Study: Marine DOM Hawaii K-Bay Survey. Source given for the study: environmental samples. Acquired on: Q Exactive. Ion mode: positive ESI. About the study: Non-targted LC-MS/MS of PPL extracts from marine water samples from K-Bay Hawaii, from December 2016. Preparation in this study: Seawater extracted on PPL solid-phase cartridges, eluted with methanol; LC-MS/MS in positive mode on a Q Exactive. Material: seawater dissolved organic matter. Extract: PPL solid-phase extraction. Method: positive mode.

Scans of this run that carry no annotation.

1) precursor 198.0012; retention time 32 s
Ion m/z;Height
174.9850;100.0
125.0025;42.6
198.0009;34.9
158.0030;24.6
106.9920;20.8
176.0132;13.4
156.9746;7.0
97.0078;5.4
100.0757;5.3
179.9906;5.2
175.9845;5.2
84.9599;4.6

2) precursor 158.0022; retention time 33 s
Ion m/z;Height
125.0025;100.0
106.9920;44.3
97.0076;42.4
128.9507;31.7
146.9613;22.3
135.9454;15.2
153.9560;11.9
78.9972;8.0
125.9610;7.7
130.0166;7.4
90.9477;6.3
107.9505;5.8
88.9685;5.7
134.9990;5.5

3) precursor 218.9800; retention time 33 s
Ion m/z;Height
218.9837;100.0
190.9886;18.3
200.9728;11.3
191.9896;6.3
201.9738;4.5
162.9939;3.3
134.9988;2.7
172.9781;2.1
163.9946;1.0
135.9996;1.0
153.0097;0.9
116.9882;0.9
173.9792;0.8

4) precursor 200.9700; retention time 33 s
Ion m/z;Height
190.9886;100.0
191.9895;36.8
162.9938;25.2
134.9988;23.7
200.9729;19.2
172.9780;9.2
153.0094;8.7
163.9947;7.5
135.9997;7.0
116.9883;5.1

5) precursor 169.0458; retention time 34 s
Ion m/z;Height
128.0192;100.0
146.0298;26.9
129.0202;19.4
100.0243;19.0
118.0349;11.6
110.0086;11.0
105.0033;8.0
82.0139;4.5
86.9927;4.3
147.0309;4.1

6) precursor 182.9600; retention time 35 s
Ion m/z;Height
149.0082;100.0
140.0028;40.9
150.0070;14.4
162.9940;13.6
134.9989;12.3
130.9973;9.7
141.0015;7.7
153.0095;6.7
113.9639;6.7
138.0002;5.1
142.0349;4.3
163.9947;4.2

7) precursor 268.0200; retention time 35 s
Ion m/z;Height
221.9828;100.0
258.9635;98.5
222.9791;60.4
220.9817;34.4
240.9529;28.6
230.9688;18.8
248.9791;15.7
128.0193;11.5
203.9719;10.6
193.9872;9.0
244.9987;8.8
218.9839;7.8
204.9680;6.1
194.9834;5.6
245.9958;5.4
242.9508;5.3
233.9701;4.7
192.9864;4.6

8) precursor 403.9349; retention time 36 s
Ion m/z;Height
90.9768;100.0
164.9207;82.2
290.9421;77.5
80.9481;40.6
278.9006;40.0
176.9622;17.7
82.9451;11.8
96.9219;10.9
268.8719;10.0
376.9305;9.2
336.8594;9.2

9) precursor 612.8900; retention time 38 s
Ion m/z;Height
80.9481;100.0
82.9451;68.7
258.8173;46.6
198.8621;32.9
256.8207;29.9
200.8591;28.0
96.9218;25.5
260.8143;24.5
196.8646;13.1
98.9191;12.9
140.9036;11.6
138.9064;10.7
254.8238;9.9
376.7323;7.1
142.9009;5.4

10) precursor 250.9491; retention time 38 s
Ion m/z;Height
80.9481;100.0
104.1071;43.1
234.1125;30.2
96.9219;16.8
228.9241;11.3
233.1285;10.4
132.1019;7.8
82.9450;7.3
98.9190;6.8
193.0850;5.2
176.1074;4.5

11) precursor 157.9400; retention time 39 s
Ion m/z;Height
117.9905;100.0
136.0011;84.9
99.9798;10.7
84.9599;5.7
125.0026;5.6
141.0063;4.8

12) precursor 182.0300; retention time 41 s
Ion m/z;Height
117.9904;100.0
136.0010;85.1
128.0192;40.9
118.9914;15.8
137.0019;15.1
159.0170;10.6
99.9799;9.9
141.0064;9.3
146.0298;7.1
100.0243;5.5
110.0086;4.5

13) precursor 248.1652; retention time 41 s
Ion m/z;Height
80.9481;100.0
248.1646;93.6
231.1128;23.4
202.9202;21.9
96.9219;19.1
220.9310;17.8
225.9366;17.7
128.0191;15.5
201.9245;12.8
219.9351;10.0
224.9403;9.8
210.9523;9.2
180.8944;8.4
82.9452;7.4
243.9472;6.2
130.0170;6.1
231.1493;5.6
129.0203;4.5

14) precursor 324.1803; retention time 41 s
Ion m/z;Height
80.9481;100.0
164.9206;47.8
82.9451;34.8
324.1801;27.8
307.1270;6.1
222.8794;5.7
198.8620;5.6
96.9215;5.2
138.9064;4.3

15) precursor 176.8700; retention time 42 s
Ion m/z;Height
80.9481;100.0
82.9451;44.2
155.0137;32.6
119.0493;16.3
121.9853;11.9
139.9957;10.6
149.0237;6.7
137.0031;6.3
154.0171;5.9
153.9365;5.1
88.0215;5.1
100.0242;4.4
136.0010;4.3

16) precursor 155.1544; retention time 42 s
Ion m/z;Height
155.1544;100.0
100.0244;27.7
118.0349;9.0
101.0251;4.6
82.0140;3.9
83.0858;2.7
96.9218;2.4
114.0400;2.3
119.0360;1.6
113.9636;1.5
123.0403;1.3
114.0550;1.2
109.0650;1.1

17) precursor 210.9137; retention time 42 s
Ion m/z;Height
82.9451;100.0
197.9916;18.3
179.9815;18.2
80.9482;15.6
100.0244;9.8
152.0705;4.6
194.0807;4.0

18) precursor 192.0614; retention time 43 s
Ion m/z;Height
128.0193;100.0
80.9480;22.5
129.0202;18.6
146.0298;17.5
100.0244;12.1
110.0087;9.8
99.0417;8.0
82.9451;5.6
105.0033;4.9
118.0347;4.2

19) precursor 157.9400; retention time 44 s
Ion m/z;Height
117.9905;100.0
136.0011;88.3
84.9599;35.4
125.0025;21.8
76.9282;10.6
99.9798;9.5
106.9920;9.1
97.0077;8.9
102.9703;7.4
141.0063;4.2

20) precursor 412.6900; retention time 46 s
Ion m/z;Height
80.9480;100.0
82.9451;60.0
180.8947;27.8
164.9207;19.5
238.8530;9.5
352.8446;7.8

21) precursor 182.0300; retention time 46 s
Ion m/z;Height
128.0193;100.0
159.0133;77.8
117.9905;61.0
113.9637;59.6
136.0011;54.9
131.9741;24.0
80.9483;18.4
146.0299;18.2
130.9819;15.4
100.0243;12.9
159.9693;12.0
110.0088;11.8
160.0139;11.0
137.0019;11.0
118.9914;10.9
144.9976;10.4
141.9585;10.1
116.9662;9.6

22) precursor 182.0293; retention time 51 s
Ion m/z;Height
159.0133;100.0
113.9637;86.0
131.9741;36.8
130.9818;19.6
159.9693;17.8
141.9587;16.5
144.9975;15.9
116.9662;14.1
160.0139;12.4
156.9976;8.0
90.9478;5.6

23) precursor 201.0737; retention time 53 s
Ion m/z;Height
84.9599;100.0
179.0229;78.5
201.0734;72.1
161.0124;71.2
133.0171;27.1
151.0279;24.9
102.9704;20.0
128.0706;13.5
142.0863;12.2
125.0601;11.5
140.0705;10.0
98.0601;8.7
83.0494;8.7
111.0443;8.7
99.0438;8.0
97.0648;6.8
110.0601;6.7
124.0760;6.6

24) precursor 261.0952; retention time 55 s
Ion m/z;Height
261.0939;100.0
237.9086;15.8
256.9405;10.1
205.1227;9.4
219.1331;5.8
201.1237;5.7
90.9765;5.1
238.9314;4.4
139.0866;4.1
202.1239;2.8
220.9056;2.7
126.0549;2.6
213.0436;2.5

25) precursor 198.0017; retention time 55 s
Ion m/z;Height
174.9850;100.0
125.0026;65.4
198.0011;39.4
158.0029;34.0
106.9920;30.2
176.0132;21.6
100.0758;11.8
97.0077;8.6
156.9752;7.2
175.9849;6.8
184.9694;4.7
179.9905;4.1

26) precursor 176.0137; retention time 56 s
Ion m/z;Height
125.0026;100.0
106.9920;47.2
128.9507;39.4
146.9614;28.3
97.0077;24.6
158.0029;22.2
135.9454;17.3
176.0135;13.2
153.9560;10.9
125.9612;6.8
88.9686;6.1
149.0233;6.1
114.9715;5.6
107.9505;5.4
153.9977;5.1
158.9616;4.7
130.9819;4.7
78.9972;4.5

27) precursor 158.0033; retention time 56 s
Ion m/z;Height
125.0025;100.0
106.9920;42.9
97.0077;42.7
128.9507;25.4
146.9614;16.5
135.9454;12.6
153.9559;9.4
78.9972;8.5
125.9610;5.9
90.9477;5.6
88.9685;4.5

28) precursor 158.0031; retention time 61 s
Ion m/z;Height
125.0025;100.0
106.9920;43.5
97.0076;41.6
128.9507;38.5
146.9613;25.9
135.9454;18.7
153.9560;14.8
78.9972;9.6
125.9609;9.0
90.9477;8.5
107.9504;6.7
88.9685;6.4
114.9715;5.1

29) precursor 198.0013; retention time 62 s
Ion m/z;Height
174.9850;100.0
125.0025;66.7
106.9919;32.9
158.0029;32.3
198.0010;29.7
176.0133;22.2
97.0076;9.3
100.0756;9.2
156.9750;6.6
175.9845;6.6

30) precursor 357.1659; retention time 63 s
Ion m/z;Height
357.1660;100.0
254.1623;17.3
340.1052;3.8
225.1365;3.6
220.9352;3.3
322.0953;3.0
347.8479;2.9
90.9767;2.9
255.1664;2.6
323.1147;2.5
323.0792;2.3
198.1137;2.2
321.1084;2.0
85.0287;1.9
124.0759;1.8
130.0865;1.7
140.0704;1.7
177.0546;1.7
